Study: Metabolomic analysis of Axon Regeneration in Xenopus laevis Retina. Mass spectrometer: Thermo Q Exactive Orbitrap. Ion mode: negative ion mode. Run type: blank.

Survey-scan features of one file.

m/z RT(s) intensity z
132.870 13 2.4e4 -
316.948 16 1.2e4 -
501.036 16 2.6e3 -
224.803 29 2.7e4 -
178.876 29 1.3e4 -
247.810 29 1.0e4 -
172.148 29 9.9e3 -
280.775 29 5.0e3 -
172.073 29 4.1e3 -
202.869 29 3.9e3 -
248.973 29 3.8e3 -
113.016 29 3.7e3 -
203.929 29 3.7e3 -
125.906 29 3.6e3 -
202.911 29 3.6e3 -
261.144 29 3.4e3 -
172.102 29 3.3e3 -
236.999 29 3.1e3 -
186.914 29 2.6e3 -
214.913 29 2.6e3 -
224.077 29 2.6e3 -
114.935 31 1.2e4 -
189.892 31 7.2e3 -
150.998 31 2.2e3 -
195.991 31 2.0e3 -
223.792 33 1.0e4 -
178.883 33 8.3e3 -
130.930 33 3.4e3 -
438.243 33 2.6e3 -
221.796 38 4.7e3 -
143.891 38 2.4e3 -
247.809 40 6.1e3 -
233.930 40 2.6e3 -
335.738 43 3.1e4 -
333.739 43 2.5e4 -
158.870 43 2.3e4 -
212.834 43 2.1e4 -
337.736 43 1.9e4 -
214.832 43 1.6e4 -
233.827 43 1.5e4 -
157.874 43 1.5e4 -
318.724 43 1.2e4 -
91.011 43 9.1e3 -
90.979 43 7.8e3 -
172.027 43 6.0e3 -
216.830 43 5.7e3 -
132.882 43 5.7e3 -
230.827 43 5.6e3 -
517.010 43 3.2e3 -
132.863 47 1.6e4 -
178.884 47 8.9e3 -
172.074 47 4.5e3 -
560.121 47 4.2e3 -
286.089 47 3.9e3 -
486.068 47 3.7e3 -
180.972 50 3.8e4 -
146.965 50 3.3e4 -
128.958 50 3.1e4 -
181.881 50 1.2e4 -
126.880 50 9.1e3 -
157.866 52 9.1e3 -
220.099 52 4.7e3 -
330.092 52 3.4e3 -
221.004 52 2.9e3 -
290.754 54 4.1e3 -
515.050 54 3.7e3 -
340.236 56 3.5e4 1
132.869 56 3.5e4 -
156.056 56 2.6e4 -
512.328 56 1.8e4 -
132.864 56 1.8e4 -
221.794 56 7.2e3 -
222.797 56 3.9e3 -
459.290 56 3.6e3 -
339.733 56 3.5e3 -
206.988 56 3.3e3 -
190.996 56 3.1e3 -
172.083 59 4.6e4 -
303.912 59 2.8e4 -
174.955 59 2.1e4 -
102.956 59 2.1e4 -
293.883 59 1.7e4 -
304.909 59 1.7e4 -
159.844 59 1.5e4 -
150.946 59 1.5e4 -
82.953 59 1.4e4 -
170.832 59 1.1e4 -
107.985 59 9.5e3 -
353.212 59 6.9e3 -
132.883 59 6.7e3 -
305.909 59 6.6e3 -
294.953 59 6.5e3 -
104.953 59 6.1e3 -
264.934 59 5.3e3 -
265.851 59 5.3e3 -
382.163 59 4.9e3 -
132.852 59 4.7e3 -
330.982 59 4.0e3 -
296.877 59 3.8e3 -
243.956 59 3.4e3 -
112.972 64 3.8e3 -
173.093 68 9.6e3 -
181.860 68 7.3e3 -
171.831 68 6.0e3 -
113.016 68 4.0e3 -
112.989 68 3.8e3 -
134.861 73 2.8e4 -
132.872 73 7.0e3 -
325.184 77 2.3e4 -
182.896 77 1.5e4 -
277.131 77 1.2e4 -
265.951 77 8.2e3 -
104.953 77 8.0e3 -
107.985 77 4.6e3 -
364.053 77 4.1e3 -
423.222 77 3.7e3 -
98.906 80 3.4e4 -
102.956 80 2.2e4 -
91.026 80 1.2e4 -
94.003 80 8.7e3 -
172.068 80 7.6e3 -
189.891 80 5.0e3 -
513.331 80 5.0e3 -
90.986 80 4.9e3 -
263.979 80 4.3e3 -
330.092 80 3.9e3 -
238.093 80 3.5e3 -
346.187 85 9.6e3 -
134.855 85 6.3e3 -
209.061 85 6.3e3 -
116.034 85 3.8e3 -
332.123 85 3.4e3 -
207.918 88 1.1e4 -
112.997 88 4.1e3 -
202.869 88 3.5e3 -
265.910 88 2.8e3 -
230.766 90 4.5e4 -
214.879 90 3.6e4 -
220.814 90 3.6e4 -
191.854 90 3.2e4 -
158.875 90 2.3e4 -
155.878 90 2.2e4 -
180.813 90 2.2e4 -
157.874 90 2.2e4 -
156.870 90 2.1e4 -
136.864 90 2.0e4 -
185.865 90 2.0e4 -
181.881 90 2.0e4 -
157.875 90 1.8e4 -
114.935 90 1.7e4 -
222.080 90 1.7e4 -
114.989 90 1.7e4 -
132.851 90 1.7e4 -
112.987 90 1.6e4 -
178.883 90 1.6e4 -
126.880 90 1.5e4 -
197.889 90 1.5e4 -
178.875 90 1.3e4 -
236.759 90 1.3e4 -
263.115 90 1.3e4 -
258.916 90 1.3e4 -
197.963 90 1.3e4 -
316.948 90 1.3e4 -
135.912 90 1.2e4 -
294.880 90 1.1e4 -
216.877 90 1.1e4 -
119.946 90 1.0e4 -
132.882 90 9.5e3 -
269.987 90 9.5e3 -
141.867 90 9.0e3 -
132.826 90 9.0e3 -
132.873 90 8.6e3 -
228.798 90 8.2e3 -
163.907 90 8.2e3 -
159.878 90 7.8e3 -
112.972 90 7.7e3 -
157.059 90 7.2e3 -
248.973 90 6.0e3 -
187.839 90 4.9e3 -
174.864 90 4.7e3 -
90.932 90 4.2e3 -
498.279 92 8.1e3 -
432.096 94 4.5e4 -
246.125 94 4.1e4 1
594.322 94 3.7e4 1
352.073 94 3.1e4 1
157.874 94 3.0e4 -
309.958 94 2.9e4 -
219.090 94 2.8e4 -
381.160 94 2.5e4 1
436.071 94 2.3e4 -
200.913 94 2.2e4 -
172.147 94 2.0e4 -
190.003 94 2.0e4 -
223.002 94 1.9e4 -
418.081 94 1.9e4 -
172.110 94 1.9e4 -
181.877 94 1.6e4 -
368.084 94 1.5e4 -
287.078 94 1.3e4 -
